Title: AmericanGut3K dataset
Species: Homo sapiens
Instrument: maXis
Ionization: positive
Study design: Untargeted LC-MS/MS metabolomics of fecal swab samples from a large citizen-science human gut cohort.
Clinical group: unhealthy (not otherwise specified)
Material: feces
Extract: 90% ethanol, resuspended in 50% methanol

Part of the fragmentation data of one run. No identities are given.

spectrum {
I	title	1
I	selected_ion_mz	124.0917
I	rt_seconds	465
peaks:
124.088  100
116.973  2
83.063  5
}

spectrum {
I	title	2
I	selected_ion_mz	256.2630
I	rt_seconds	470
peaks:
256.266  100
225.836  7
183.937  4
153.128  3
95.016  5
}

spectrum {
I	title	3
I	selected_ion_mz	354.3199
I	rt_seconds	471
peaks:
354.323  33
349.325  16
349.176  10
332.309  22
331.307  100
313.292  16
274.272  9
221.143  12
174.098  8
164.120  8
147.083  25
137.132  8
131.087  25
127.098  16
121.071  12
111.039  9
101.042  9
99.067  16
95.020  17
83.087  8
77.006  17
75.026  8
}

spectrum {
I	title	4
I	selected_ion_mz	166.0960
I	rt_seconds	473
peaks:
166.096  100
139.944  5
124.087  100
107.061  5
84.045  5
}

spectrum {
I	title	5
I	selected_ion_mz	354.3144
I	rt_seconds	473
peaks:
354.313  47
348.957  8
333.306  10
332.303  20
331.305  100
314.293  8
313.291  13
313.237  9
302.292  8
295.273  8
294.165  8
293.212  8
169.125  9
161.098  19
149.083  9
147.087  10
145.107  8
131.090  20
127.149  8
123.117  12
99.064  10
90.058  9
}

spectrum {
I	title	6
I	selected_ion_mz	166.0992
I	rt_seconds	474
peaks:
166.099  100
147.061  5
125.963  6
125.071  12
124.088  71
93.072  8
}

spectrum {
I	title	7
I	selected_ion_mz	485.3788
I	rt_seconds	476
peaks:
485.385  100
482.316  3
468.151  4
429.277  3
355.304  3
331.160  4
322.206  3
311.292  10
282.821  3
267.267  4
239.110  4
232.047  2
193.186  3
187.812  6
173.147  4
168.037  5
164.134  5
151.150  3
122.084  2
117.070  4
115.116  4
113.051  4
}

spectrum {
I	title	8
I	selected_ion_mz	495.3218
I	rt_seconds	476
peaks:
495.326  100
493.538  7
493.349  6
480.382  10
478.383  11
421.203  9
327.200  6
317.800  8
312.300  24
311.298  12
289.237  7
267.168  11
228.262  6
215.122  7
193.153  7
136.060  7
89.068  17
89.056  8
}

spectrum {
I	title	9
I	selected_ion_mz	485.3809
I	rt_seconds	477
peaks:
485.380  100
483.360  6
482.258  4
425.313  4
374.325  4
317.767  6
311.314  9
229.108  4
180.199  7
157.104  7
148.046  3
115.112  10
}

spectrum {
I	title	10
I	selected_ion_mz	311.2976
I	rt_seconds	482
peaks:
311.293  100
309.325  8
309.292  9
309.123  9
235.884  7
211.116  11
142.124  7
99.059  7
}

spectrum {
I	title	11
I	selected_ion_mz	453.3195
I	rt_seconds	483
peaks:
453.316  100
450.519  5
423.973  4
417.375  5
396.317  5
396.192  5
333.198  5
311.302  4
302.829  4
284.817  6
267.171  4
229.089  6
185.163  5
98.986  18
}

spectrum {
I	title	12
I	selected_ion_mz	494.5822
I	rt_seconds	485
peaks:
492.550  39
435.365  100
373.358  48
351.276  37
347.811  48
285.220  33
284.277  41
279.708  54
270.315  41
267.156  41
257.245  41
223.114  46
197.037  46
98.983  30
85.105  37
}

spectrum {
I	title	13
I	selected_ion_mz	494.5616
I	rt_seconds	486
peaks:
494.569  100
492.551  6
491.315  5
491.267  6
476.148  7
475.378  7
447.956  6
445.223  6
377.215  5
356.038  7
289.163  6
280.190  6
243.289  5
175.127  8
133.076  10
113.133  6
98.984  17
}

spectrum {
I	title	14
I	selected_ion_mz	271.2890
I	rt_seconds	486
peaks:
254.207  61
235.204  97
145.048  100
83.087  90
}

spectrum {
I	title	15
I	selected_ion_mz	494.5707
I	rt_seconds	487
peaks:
494.569  100
492.567  12
480.127  4
477.811  4
475.398  5
433.324  4
373.221  7
311.293  7
279.207  7
270.315  6
246.885  4
215.109  6
187.042  5
137.129  6
135.121  7
98.984  21
}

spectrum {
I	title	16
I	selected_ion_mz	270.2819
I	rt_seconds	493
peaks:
270.280  100
252.270  2
212.950  2
192.093  3
99.115  4
85.101  5
83.104  5
77.981  5
76.046  5
}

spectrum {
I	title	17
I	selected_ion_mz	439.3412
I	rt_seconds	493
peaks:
439.340  100
437.306  3
437.228  7
421.815  4
315.294  4
285.206  3
152.105  4
98.986  4
}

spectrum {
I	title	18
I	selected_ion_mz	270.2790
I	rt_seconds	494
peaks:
270.281  100
253.056  3
230.251  3
228.842  3
200.853  4
191.176  4
141.091  4
}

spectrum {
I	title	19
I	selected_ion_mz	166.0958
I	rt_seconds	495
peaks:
166.099  93
149.088  4
148.089  17
125.069  13
124.087  100
120.088  6
107.062  9
84.046  6
}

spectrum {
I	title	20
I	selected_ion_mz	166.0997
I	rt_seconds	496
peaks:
166.098  100
149.087  4
148.087  9
124.089  88
}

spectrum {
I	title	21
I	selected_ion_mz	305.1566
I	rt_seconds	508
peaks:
305.158  100
263.074  4
212.238  7
116.068  7
92.059  5
}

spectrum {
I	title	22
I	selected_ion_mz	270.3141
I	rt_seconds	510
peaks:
270.317  100
200.204  6
177.980  11
174.093  5
142.128  5
138.032  6
111.114  6
}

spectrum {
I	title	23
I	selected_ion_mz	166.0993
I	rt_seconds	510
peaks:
166.098  100
150.058  2
149.079  2
148.085  9
126.063  3
125.111  2
125.087  3
125.069  3
124.088  31
124.066  2
96.068  2
}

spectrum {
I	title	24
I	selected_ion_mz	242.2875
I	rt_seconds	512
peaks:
242.285  100
225.225  2
223.061  6
195.055  3
137.131  4
113.136  5
85.101  11
}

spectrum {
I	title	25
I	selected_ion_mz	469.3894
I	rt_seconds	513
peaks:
469.387  100
467.810  7
467.544  16
467.515  13
467.347  5
467.300  18
466.534  65
455.304  5
426.137  7
278.187  4
139.098  7
97.098  6
}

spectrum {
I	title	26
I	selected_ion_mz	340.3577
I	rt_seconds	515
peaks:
340.359  100
338.338  22
338.170  3
337.899  3
323.256  3
321.308  4
283.086  3
252.230  2
227.231  2
198.180  3
185.098  4
184.175  4
177.171  4
163.146  5
141.019  4
140.065  3
111.117  2
98.106  3
97.099  3
88.082  3
86.062  5
85.100  3
}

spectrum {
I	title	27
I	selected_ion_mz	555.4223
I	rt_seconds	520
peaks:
555.426  100
553.350  5
552.376  7
552.035  14
391.325  5
312.170  4
297.286  4
297.253  4
293.308  4
284.031  5
283.281  7
280.253  5
259.135  4
214.140  5
208.910  4
193.116  4
175.132  4
131.104  4
123.121  7
117.089  4
98.985  7
89.062  4
}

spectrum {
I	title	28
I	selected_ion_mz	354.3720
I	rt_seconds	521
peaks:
354.374  100
352.326  4
352.083  6
338.335  11
336.296  3
333.304  4
315.170  6
312.051  7
309.224  5
293.213  5
284.285  4
189.069  6
140.964  6
103.078  5
82.064  5
}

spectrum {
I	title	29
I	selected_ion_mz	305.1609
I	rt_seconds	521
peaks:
303.131  63
288.972  65
288.105  38
287.113  48
262.830  50
212.242  100
191.085  54
128.082  44
91.055  54
}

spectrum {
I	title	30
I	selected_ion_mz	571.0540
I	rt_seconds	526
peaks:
571.053  100
568.385  9
567.873  6
553.848  5
487.271  10
473.130  5
342.780  7
331.218  8
319.004  7
300.290  10
265.111  8
263.201  6
248.165  8
247.833  5
235.011  6
195.804  9
186.132  13
175.131  5
159.129  11
131.084  5
117.094  6
89.062  8
}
